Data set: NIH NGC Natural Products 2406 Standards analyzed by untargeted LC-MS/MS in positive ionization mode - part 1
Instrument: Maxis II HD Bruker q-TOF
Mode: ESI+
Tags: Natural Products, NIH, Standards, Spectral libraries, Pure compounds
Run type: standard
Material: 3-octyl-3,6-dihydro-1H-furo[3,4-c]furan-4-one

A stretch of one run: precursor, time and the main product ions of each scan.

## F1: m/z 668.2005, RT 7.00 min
Peak m/z	RelativeIntensity
116.053	5
128.143	6
140.143	3
172.115	3
227.041	2
279.040	5
345.110	4
464.110	100
465.113	18
466.108	11

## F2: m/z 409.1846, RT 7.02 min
Peak m/z	RelativeIntensity
76.954	4
85.011	3
86.097	4
95.076	6
115.893	3
116.054	64
139.925	4
148.023	8
172.091	5
172.115	100
173.114	7
187.120	6
204.086	44
205.095	4
258.085	2
287.200	3
368.388	18

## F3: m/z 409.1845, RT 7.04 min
Peak m/z	RelativeIntensity
72.080	4
76.950	5
113.130	5
116.053	100
117.059	7
126.127	4
128.144	11
148.024	6
172.115	87
173.005	4
173.116	4
189.053	6
204.087	66
205.089	7
206.082	4
211.128	5
246.071	7
322.251	3
329.125	4
368.390	26

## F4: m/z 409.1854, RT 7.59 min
Peak m/z	RelativeIntensity
90.047	11
116.053	80
135.045	14
150.040	9
172.114	100
173.118	24
204.087	68
205.091	8
224.146	15
242.221	9

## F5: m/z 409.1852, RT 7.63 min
Peak m/z	RelativeIntensity
89.042	12
116.053	42
117.061	10
172.116	100
204.092	82
247.067	7
382.347	4

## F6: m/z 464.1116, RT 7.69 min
Peak m/z	RelativeIntensity
116.046	3
128.143	12
136.114	2
138.126	2
140.141	4
157.022	2
165.907	2
170.996	3
172.114	4
172.959	2
181.056	2
187.975	2
188.988	3
193.052	3
205.992	2
215.102	2
225.025	4
227.045	2
234.062	2
259.018	3
261.032	5
278.038	7
279.037	10
280.038	2
319.003	2
345.115	7
387.156	3
464.111	100

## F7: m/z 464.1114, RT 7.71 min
Peak m/z	RelativeIntensity
93.072	2
98.099	2
128.145	4
138.128	2
140.142	14
147.897	2
154.013	2
157.017	3
172.116	5
176.003	2
187.982	2
188.997	3
190.009	2
192.013	3
206.005	2
216.978	2
217.028	2
225.039	5
231.119	2
242.287	2
243.037	3
261.029	4
278.028	5
279.025	2
296.043	6
345.116	3
387.157	3
464.109	100

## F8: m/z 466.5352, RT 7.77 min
Peak m/z	RelativeIntensity
71.085	2
85.102	1
128.144	2
136.115	1
140.150	1
146.005	1
172.110	1
183.035	1
188.966	1
193.035	1
195.057	1
197.971	1
199.993	1
204.002	1
204.999	1
206.004	1
217.995	1
219.990	1
220.022	1
224.981	1
230.028	1
237.991	2
242.288	1
246.033	1
400.674	1
403.160	2
453.927	1
466.534	100

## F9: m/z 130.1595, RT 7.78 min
Peak m/z	RelativeIntensity
100.990	16
101.965	8
101.997	10
115.965	11
116.973	25
117.975	7
118.971	34
130.157	100

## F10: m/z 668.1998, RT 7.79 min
Peak m/z	RelativeIntensity
116.051	5
128.143	6
140.143	3
172.116	3
227.046	3
243.036	2
245.050	2
279.038	7
280.043	2
296.040	3
345.107	5
387.154	2
464.110	100
465.111	17
466.107	11

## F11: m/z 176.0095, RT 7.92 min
Peak m/z	RelativeIntensity
76.977	3
76.996	9
77.991	4
86.004	32
86.995	6
89.004	3
95.009	100
95.999	8
97.000	4
97.996	6
100.982	2
104.014	50
105.006	6
107.040	3
108.998	4
110.936	2
116.006	42
116.069	2
116.994	3
117.012	3
117.999	6
125.011	19
126.007	4
129.003	4
137.002	2
146.008	8

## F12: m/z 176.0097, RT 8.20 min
Peak m/z	RelativeIntensity
69.988	4
72.991	4
76.995	16
77.101	3
85.978	4
86.004	56
86.990	17
87.999	5
92.108	3
95.008	100
95.079	4
96.000	4
104.018	13
105.018	7
107.990	6
109.983	5
116.006	42
116.107	4
118.948	4
125.010	14
147.004	5
154.969	6
170.998	3

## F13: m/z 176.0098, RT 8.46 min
Peak m/z	RelativeIntensity
77.000	2
77.988	2
78.992	7
86.004	29
86.093	4
86.993	3
87.011	2
89.998	2
95.009	100
96.000	4
103.946	2
104.013	25
110.979	2
116.004	7
117.995	2
118.991	2
146.002	4

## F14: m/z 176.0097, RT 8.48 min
Peak m/z	RelativeIntensity
72.991	4
77.002	3
86.005	19
86.994	7
88.996	3
91.977	4
95.010	100
95.125	5
95.999	4
104.013	19
107.984	4
109.025	4
116.005	12
118.995	3
120.963	3
125.010	11
145.893	3
146.008	7
